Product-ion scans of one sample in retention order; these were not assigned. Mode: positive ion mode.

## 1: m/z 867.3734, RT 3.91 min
**s, above 40% of base peak** 453.1654
**m, 10-40%** 437.1935; 454.1721; 455.1624
**w, below 10%** 288.9278; 296.1202; 339.0829; 350.1857; 398.2953; 405.0362; 438.1856; 451.9257; 456.1573; 476.1292; 729.7004; 732.4503; 762.3854; 785.5453

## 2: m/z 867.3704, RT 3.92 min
**s, above 40% of base peak** 453.1677
**m, 10-40%** 437.1944; 454.1736; 455.1635
**w, below 10%** 213.0743; 254.8509; 310.9913; 401.2399; 416.7880; 427.4766; 451.7099; 455.1086; 469.1802; 502.8008; 543.3126; 553.1122; 713.2782; 805.1899

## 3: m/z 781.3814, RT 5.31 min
**s, above 40% of base peak** 341.1000; 422.1586
**m, 10-40%** 295.1134; 307.1115; 342.1022; 343.0967; 423.1625; 424.1543; 425.1572
**w, below 10%** 243.0817; 269.1041; 275.0843; 308.1212; 309.0641; 309.1077; 311.0763; 344.0931; 422.2430

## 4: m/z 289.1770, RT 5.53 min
**s, above 40% of base peak** 289.1774
**m, 10-40%** 121.1031; 220.9281
**w, below 10%** 107.0853; 109.0612; 129.0348; 135.0052; 141.0562; 192.0852; 201.1613; 207.1144; 219.1214; 229.1953; 238.9353; 251.8319; 287.1576; 287.2655; 287.3296

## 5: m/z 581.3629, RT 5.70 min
**s, above 40% of base peak** 581.3644
**w, below 10%** 118.9578; 152.1295; 226.9578; 229.1023; 310.9109; 313.1842; 323.0465; 339.1864; 358.1940; 364.8427; 408.2755; 429.2484; 444.2084; 456.9240; 520.8516; 536.8519; 541.7186

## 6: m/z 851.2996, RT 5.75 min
**s, above 40% of base peak** 456.1215; 458.1186
**m, 10-40%** 305.0960; 329.0757; 339.0852; 341.0808; 343.0772; 375.0634; 376.0626; 377.0577; 378.0586; 457.1197; 459.1151; 460.1161
**w, below 10%** 277.0396; 340.0845; 461.1205; 462.1233

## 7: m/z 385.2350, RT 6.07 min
**s, above 40% of base peak** 385.2350
**m, 10-40%** 133.1019; 134.1003; 199.1414; 374.2191
**w, below 10%** 107.0833; 127.0755; 129.0688; 131.0890; 168.0622; 178.0707; 191.0991; 261.1163; 263.1366; 272.1357; 344.1412; 365.1274; 369.2194

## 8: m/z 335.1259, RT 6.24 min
**s, above 40% of base peak** 335.1263
**w, below 10%** 92.8793; 111.0817; 116.0774; 120.9828; 123.0868; 131.9426; 135.0515; 144.0193; 175.1112; 197.1020; 223.1286; 235.1726; 243.0974; 273.1906; 294.9602; 299.2070; 319.2307

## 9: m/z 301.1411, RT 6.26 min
**s, above 40% of base peak** 301.1414
**w, below 10%** 115.0399; 121.0662; 133.0998; 147.0423; 156.8916; 179.0337; 189.0169; 199.1754; 202.0789; 239.1790; 241.1714; 245.0737; 245.2031; 246.0802; 259.9185; 267.2173; 299.1917

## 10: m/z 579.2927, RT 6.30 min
**s, above 40% of base peak** 301.1422
**m, 10-40%** 255.1533; 266.0734; 302.1423; 303.1450; 304.1924
**w, below 10%** 159.1182; 226.9554; 257.7508; 278.0946; 285.1080; 336.1292; 362.2510; 380.8789; 420.7923; 441.2604; 462.3644; 576.3149

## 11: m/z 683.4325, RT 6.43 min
**s, above 40% of base peak** 683.4331
**m, 10-40%** 243.1465
**w, below 10%** 109.0632; 149.0614; 158.9658; 197.0290; 229.0986; 250.1478; 317.2446; 331.2165; 374.1525; 409.2382; 486.2171; 506.8242; 534.9520; 631.9568; 643.6932; 680.4116

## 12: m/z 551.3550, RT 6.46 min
**s, above 40% of base peak** 551.3527
**m, 10-40%** 105.0705; 181.0738; 199.0937; 220.1274; 236.1351; 259.1199; 263.1309; 361.2172; 475.2611; 480.2639; 482.3116; 540.5006
**w, below 10%** 140.0489; 162.8959; 207.0945; 290.2758; 342.1285

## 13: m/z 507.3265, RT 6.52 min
**s, above 40% of base peak** 507.3254
**w, below 10%** 107.0753; 111.0429; 111.1205; 156.0738; 171.0630; 216.0921; 225.1313; 301.1488; 366.9023; 381.1742; 397.1885; 428.8569; 479.2400; 488.3540; 505.1859; 505.2477; 505.3010

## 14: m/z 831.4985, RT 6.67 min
**s, above 40% of base peak** 367.2247; 427.2451
**m, 10-40%** 307.2024; 368.2274; 428.2487
**w, below 10%** 126.1662; 203.9558; 213.7982; 218.9535; 222.0863; 267.2146; 273.7599; 279.2169; 367.0797; 367.1380; 384.1673; 415.8781; 429.2518

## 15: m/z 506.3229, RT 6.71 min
**s, above 40% of base peak** 506.3231
**w, below 10%** 97.0080; 134.9731; 165.1315; 238.0569; 251.0120; 280.1950; 302.1479; 322.1815; 323.2220; 363.0546; 376.2416; 404.9888; 407.2670; 416.3297; 439.1601; 488.3246; 504.1255

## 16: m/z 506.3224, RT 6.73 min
**s, above 40% of base peak** 506.3224
**w, below 10%** 146.0785; 164.0768; 182.0984; 195.1067; 202.0676; 204.0755; 226.9483; 235.0142; 281.1963; 341.1097; 356.1966; 367.2232; 387.0364; 398.2679; 488.3182; 489.2527; 504.1246

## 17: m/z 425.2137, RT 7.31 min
**s, above 40% of base peak** 425.2158
**m, 10-40%** 76.0416; 107.0855; 131.0845; 138.9957; 172.1218; 187.1133; 187.1510; 222.9950; 229.1624; 245.1623; 307.2077; 367.2199; 369.1660
**w, below 10%** 169.1056; 172.9950; 197.1306; 367.1307

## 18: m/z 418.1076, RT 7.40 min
**s, above 40% of base peak** 382.1306; 384.1266
**m, 10-40%** 383.1336
**w, below 10%** 67.8849; 132.0934; 216.9232; 238.7600; 242.0588; 259.1292; 265.3039; 273.1016; 295.1582; 314.0943; 326.7227; 333.1248; 352.2741; 357.1996; 382.0558

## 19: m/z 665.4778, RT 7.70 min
**s, above 40% of base peak** 309.2238; 319.2233; 369.2362
**m, 10-40%** 165.0853; 310.2278; 320.2257; 323.1215; 370.2441; 371.2437; 412.1774; 529.3524
**w, below 10%** 95.0847; 137.1320; 171.1155; 245.1780; 286.3357; 321.2652; 343.2189

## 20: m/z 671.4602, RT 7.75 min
**s, above 40% of base peak** 309.2177; 369.2393
**m, 10-40%** 161.1282; 269.2288; 310.2184; 361.2301; 367.2213; 368.2360; 370.2371; 371.1682; 371.2487
**w, below 10%** 72.8765; 143.0797; 264.0024; 279.3233; 323.1966; 325.2100; 527.3295

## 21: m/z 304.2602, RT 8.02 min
**s, above 40% of base peak** 92.9024; 95.8586; 109.1056; 123.0845; 123.1200; 135.0215; 150.1304; 159.9652; 171.1206; 189.1598; 207.1662; 207.2406; 217.1581; 259.2438; 265.0742; 287.2422; 293.2675; 302.1475

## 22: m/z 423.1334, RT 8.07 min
**s, above 40% of base peak** 421.1367; 423.1333
**m, 10-40%** 172.1272; 202.0337; 306.1892; 420.2815
**w, below 10%** 128.0648; 150.0379; 157.0195; 184.1183; 308.1415; 331.9606; 339.8907; 340.1767; 345.2404; 390.1935; 391.2003; 421.2225

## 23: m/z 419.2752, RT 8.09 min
**s, above 40% of base peak** 419.2766
**m, 10-40%** 155.1362; 158.0976; 170.0546; 185.1401; 195.9105; 209.1183; 213.1525; 276.1637; 282.9204; 287.2036; 307.2120; 308.1516; 338.1667; 354.9536; 359.2579; 390.2010; 402.1450

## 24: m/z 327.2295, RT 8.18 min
**s, above 40% of base peak** 327.2298
**w, below 10%** 48.9470; 100.0761; 105.0686; 136.1224; 139.0357; 145.1035; 146.1098; 157.0961; 203.1441; 241.1962; 249.9284; 252.1768; 265.1878; 269.2317; 287.1312; 312.0139; 312.2460

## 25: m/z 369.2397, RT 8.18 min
**s, above 40% of base peak** 327.2301; 369.2398
**m, 10-40%** 328.2306; 345.2438
**w, below 10%** 99.9765; 111.0428; 169.1090; 170.9672; 204.0699; 274.1755; 277.8191; 309.2175; 311.2251; 327.1817; 329.2367; 341.2275; 346.2431; 367.2142

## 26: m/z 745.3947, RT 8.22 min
**s, above 40% of base peak** 384.1928; 385.1971
**m, 10-40%** 272.0665
**w, below 10%** 206.0822; 255.8850; 258.1536; 288.1946; 311.1884; 345.2541; 367.2265; 386.1992; 387.2490; 502.2618; 511.3571; 568.3399; 727.5098; 742.4012; 743.3830

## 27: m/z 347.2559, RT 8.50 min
**s, above 40% of base peak** 347.2578
**m, 10-40%** 345.2408
**w, below 10%** 121.1032; 129.0665; 141.8967; 149.1006; 172.1165; 175.1165; 185.1511; 197.0964; 209.0322; 237.1883; 239.1879; 280.9624; 281.8505; 293.7652; 301.2092; 309.1269

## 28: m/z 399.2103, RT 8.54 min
**s, above 40% of base peak** 399.2095
**w, below 10%** 107.9750; 111.1078; 156.1358; 177.0922; 178.0629; 187.1498; 218.8773; 243.0511; 252.1672; 256.2065; 318.0045; 339.2303; 339.2926; 356.6625; 380.3778; 381.2788; 397.1644

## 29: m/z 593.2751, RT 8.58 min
**s, above 40% of base peak** 593.2754
**m, 10-40%** 505.2169; 533.2557; 534.2588
**w, below 10%** 108.8722; 226.9561; 277.1158; 328.2175; 349.1360; 447.2141; 459.2208; 462.2511; 476.3329; 492.2414; 501.4403; 506.2279; 565.2330; 590.4594

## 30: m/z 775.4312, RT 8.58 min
**s, above 40% of base peak** 399.2093
**m, 10-40%** 226.9531; 400.2162; 401.2039
**w, below 10%** 112.1148; 202.0531; 204.0780; 305.1748; 360.2379; 362.9309; 388.8704; 395.2386; 397.9416; 398.0766; 449.7364; 474.1419; 572.6072; 641.1934

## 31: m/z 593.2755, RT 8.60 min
**s, above 40% of base peak** 593.2747
**m, 10-40%** 461.2292; 505.2316; 533.2534
**w, below 10%** 283.1447; 431.1897; 432.1841; 447.2103; 448.2216; 459.2221; 460.2246; 492.2534; 506.2206; 519.1213; 534.2498; 535.2622; 564.2344; 565.2563

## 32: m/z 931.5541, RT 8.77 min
**s, above 40% of base peak** 931.5534
**m, 10-40%** 64.0509; 158.9597; 233.1076; 258.1497; 295.1325; 297.1736; 317.1740; 329.1667; 363.1930; 378.1661; 395.2226; 413.2821; 613.3989
**w, below 10%** 161.0896; 243.0940; 296.1262; 409.2040

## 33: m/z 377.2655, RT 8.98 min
**s, above 40% of base peak** 377.2651
**m, 10-40%** 317.2423
**w, below 10%** 153.0339; 171.1074; 185.0969; 199.1469; 200.1734; 218.1591; 240.9146; 249.9846; 268.1677; 279.3167; 322.2523; 333.1286; 339.1896; 349.9398; 375.2246; 375.2755

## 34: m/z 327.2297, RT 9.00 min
**s, above 40% of base peak** 327.2293
**w, below 10%** 97.0647; 128.9829; 131.0868; 145.0627; 164.9932; 166.9753; 187.1579; 191.1900; 199.1724; 233.8622; 242.0622; 253.2555; 267.2074; 286.3154; 288.7047; 314.2959; 325.2966

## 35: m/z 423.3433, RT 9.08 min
**s, above 40% of base peak** 423.3407
**m, 10-40%** 133.9803; 149.0324; 163.1091; 207.1429; 261.1900; 293.7103
**w, below 10%** 110.0507; 113.0630; 161.1022; 263.1267; 290.1669; 359.2789; 395.3096; 399.1732; 404.2071; 416.1255; 421.2690

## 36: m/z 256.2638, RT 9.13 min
**s, above 40% of base peak** 256.2642
**w, below 10%** 96.9135; 111.1180; 135.1184; 163.1471; 166.9028; 166.9517; 177.1302; 178.1395; 184.9992; 191.1730; 209.1930; 215.8983; 226.0453; 231.0488; 233.0497; 245.2927; 251.8853

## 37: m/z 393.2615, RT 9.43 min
**s, above 40% of base peak** 393.2608
**m, 10-40%** 103.1374; 116.0511; 149.1008; 159.1106; 161.0950; 172.1156; 268.0247; 288.2755; 331.1524
**w, below 10%** 92.9235; 119.0871; 130.1611; 132.1006; 174.1121; 189.0004; 221.0350; 270.0291

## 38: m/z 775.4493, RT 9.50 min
**s, above 40% of base peak** 775.4505
**m, 10-40%** 432.2020
**w, below 10%** 174.0907; 213.0392; 293.0966; 366.2393; 368.2001; 369.1994; 384.1928; 401.2275; 431.1956; 466.5295; 470.2839; 476.3296; 478.3285; 549.4809; 772.4075; 773.4342

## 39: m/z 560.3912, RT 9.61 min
**s, above 40% of base peak** 560.3934
**m, 10-40%** 173.1100; 226.9530; 229.2083; 257.2499
**w, below 10%** 109.1028; 120.0672; 123.1132; 131.0912; 182.1117; 213.1526; 219.1390; 254.9365; 299.1931; 301.2362; 301.7390; 310.2041; 465.7202

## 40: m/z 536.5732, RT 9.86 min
**s, above 40% of base peak** 279.2278
**m, 10-40%** 280.2327; 533.7646
**w, below 10%** 135.1159; 159.1853; 180.0943; 204.1629; 204.9029; 247.1819; 247.2601; 269.1000; 282.8831; 351.7842; 361.2614; 374.2759; 453.3895; 502.2863; 533.8105

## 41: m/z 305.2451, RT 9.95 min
**s, above 40% of base peak** 305.2453
**w, below 10%** 66.0349; 142.9893; 151.1098; 154.1192; 167.1449; 175.1454; 177.1556; 203.8649; 223.1019; 227.1871; 303.1791

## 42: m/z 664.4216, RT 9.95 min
**s, above 40% of base peak** 664.4193
**m, 10-40%** 449.2884; 450.2903; 475.3010
**w, below 10%** 105.0684; 124.0536; 211.0224; 253.8764; 345.1536; 350.2824; 399.1995; 401.7822; 475.0439; 476.2967; 477.3110; 549.2947; 628.6402; 662.5770

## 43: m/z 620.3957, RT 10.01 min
**s, above 40% of base peak** 405.2594; 431.2769; 620.3928
**m, 10-40%** 406.2714; 432.2803
**w, below 10%** 167.0908; 211.1004; 216.1399; 308.1792; 319.1574; 347.2976; 407.2792; 430.9647; 473.2453; 494.3483; 561.2737; 563.4149; 617.4615

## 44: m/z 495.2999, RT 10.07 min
**s, above 40% of base peak** 495.3002
**w, below 10%** 95.9054; 168.0674; 185.0104; 268.2918; 270.2284; 270.3233; 270.9552; 315.1432; 362.1976; 399.1340; 399.4760; 400.0928; 410.3367; 413.2650; 414.2639; 434.9281; 493.3151

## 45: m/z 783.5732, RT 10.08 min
**s, above 40% of base peak** 393.2964; 413.2650
**m, 10-40%** 184.0727; 188.7760; 226.9484; 301.1375; 394.3027; 395.3129; 414.2693; 415.2745; 780.5214
**w, below 10%** 178.2169; 338.6989; 393.2118; 416.3008; 430.2341; 514.8774; 716.4500

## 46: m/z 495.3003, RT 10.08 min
**s, above 40% of base peak** 495.2997
**w, below 10%** 90.9807; 102.0890; 159.9753; 192.0166; 226.9556; 254.2828; 254.7781; 284.0771; 317.1669; 399.4364; 401.2802; 413.2645; 414.2763; 480.3252; 492.5588; 493.3230; 493.5617

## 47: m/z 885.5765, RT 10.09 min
**s, above 40% of base peak** 495.3004
**m, 10-40%** 413.2671; 414.2684; 496.3020; 885.5743
**w, below 10%** 301.1412; 415.2716; 430.9144; 473.1075; 494.5707; 497.3058; 531.2291; 591.2592; 592.2567; 609.2709; 883.5728; 883.6295

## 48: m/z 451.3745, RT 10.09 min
**s, above 40% of base peak** 413.2674
**m, 10-40%** 414.2677; 451.3765
**w, below 10%** 189.0222; 206.1449; 208.1414; 227.0584; 291.2123; 301.1438; 329.1958; 353.1569; 358.0696; 359.2532; 370.9772; 395.9319; 433.2366; 448.3538

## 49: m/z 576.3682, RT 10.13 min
**s, above 40% of base peak** 361.2368; 576.3668
**m, 10-40%** 362.2395; 387.2474; 388.2589
**w, below 10%** 121.0767; 210.0883; 216.1352; 226.9466; 240.1056; 271.2575; 277.1685; 309.2769; 342.9456; 363.2293; 365.2105; 406.1378; 410.2714

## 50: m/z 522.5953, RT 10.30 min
**s, above 40% of base peak** 522.5953
**m, 10-40%** 249.1202; 320.8607
**w, below 10%** 158.0878; 184.8927; 202.1353; 262.2529; 283.2724; 326.2125; 371.1648; 385.1864; 388.8595; 389.8015; 392.2336; 414.2768; 430.1432; 482.0930; 520.3199

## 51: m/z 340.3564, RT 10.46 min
**s, above 40% of base peak** 340.3591
**w, below 10%** 59.0753; 137.1017; 139.1507; 189.2057; 216.1593; 247.2330; 256.0601; 260.2009; 284.2953; 322.3116; 335.8628; 338.3424

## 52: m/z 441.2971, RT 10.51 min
**s, above 40% of base peak** 441.2953
**m, 10-40%** 159.0850; 179.0170; 362.7082; 371.1492
**w, below 10%** 107.9623; 121.1008; 164.1553; 221.1349; 227.9553; 299.8747; 306.1069; 312.2660; 315.1677; 336.3287; 337.1139; 355.1858; 439.3447

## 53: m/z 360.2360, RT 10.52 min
**s, above 40% of base peak** 360.2346
**m, 10-40%** 116.0664; 226.9505; 358.3699
**w, below 10%** 91.0564; 105.0682; 113.0120; 118.0669; 140.0556; 143.0819; 144.0835; 187.8033; 260.1519; 276.7345; 317.1736; 320.2826; 338.0536; 343.2108

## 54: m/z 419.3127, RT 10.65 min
**s, above 40% of base peak** 419.3131
**m, 10-40%** 359.2937
**w, below 10%** 108.8579; 140.9927; 146.9819; 149.0259; 150.0257; 164.9141; 192.0415; 256.0760; 277.3052; 307.7572; 323.0716; 347.7175; 349.1822; 352.8130; 415.8708; 417.2112

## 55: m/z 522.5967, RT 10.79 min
**s, above 40% of base peak** 522.5983
**m, 10-40%** 184.8895; 252.8754
**w, below 10%** 156.1470; 207.0286; 315.1996; 317.9085; 320.8729; 379.6752; 388.8339; 452.3531; 455.3083; 457.3745; 482.9629; 506.4088; 507.2870; 509.4184; 520.5678

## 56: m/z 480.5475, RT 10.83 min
**s, above 40% of base peak** 480.5497
**m, 10-40%** 441.2925
**w, below 10%** 118.0692; 161.0870; 216.0856; 243.2616; 243.2895; 246.8476; 256.3029; 257.3094; 270.3117; 279.9921; 347.7278; 385.1897; 399.7658; 413.9563; 424.3873; 478.5268

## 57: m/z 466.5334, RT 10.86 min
**s, above 40% of base peak** 466.5352
**w, below 10%** 122.0619; 128.9442; 214.2083; 242.2790; 262.8585; 280.0984; 320.8598; 331.6947; 365.3814; 367.2746; 389.8515; 397.2187; 397.7980; 399.2124; 463.7974; 464.3633; 464.4234

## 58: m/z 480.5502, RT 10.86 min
**s, above 40% of base peak** 480.5474
**m, 10-40%** 441.3018; 477.2690
**w, below 10%** 109.8773; 125.1330; 193.0764; 197.1407; 226.9429; 249.1384; 254.2851; 256.2917; 277.2279; 285.0229; 311.2363; 349.3065; 406.3260; 466.3425; 478.4237

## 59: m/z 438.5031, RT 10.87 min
**s, above 40% of base peak** 438.5013
**m, 10-40%** 99.9443; 247.1131; 371.1558
**w, below 10%** 271.0658; 301.2271; 369.2377; 398.3182; 423.3625; 436.4973

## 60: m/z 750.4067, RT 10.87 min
**s, above 40% of base peak** 709.3771; 710.3812
**m, 10-40%** 203.1405; 301.1891; 356.7741; 374.2299; 402.2283; 525.3425; 583.7709; 593.7866; 711.3789; 712.3758
**w, below 10%** 321.1736; 368.2364; 431.7658; 521.2269; 568.1715; 708.7286

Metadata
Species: Cyanobacteria
Instrument: maXis
Method: maXis instrument
Data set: Cyanobacterial collection Plate31
Keywords: cyanobacteria
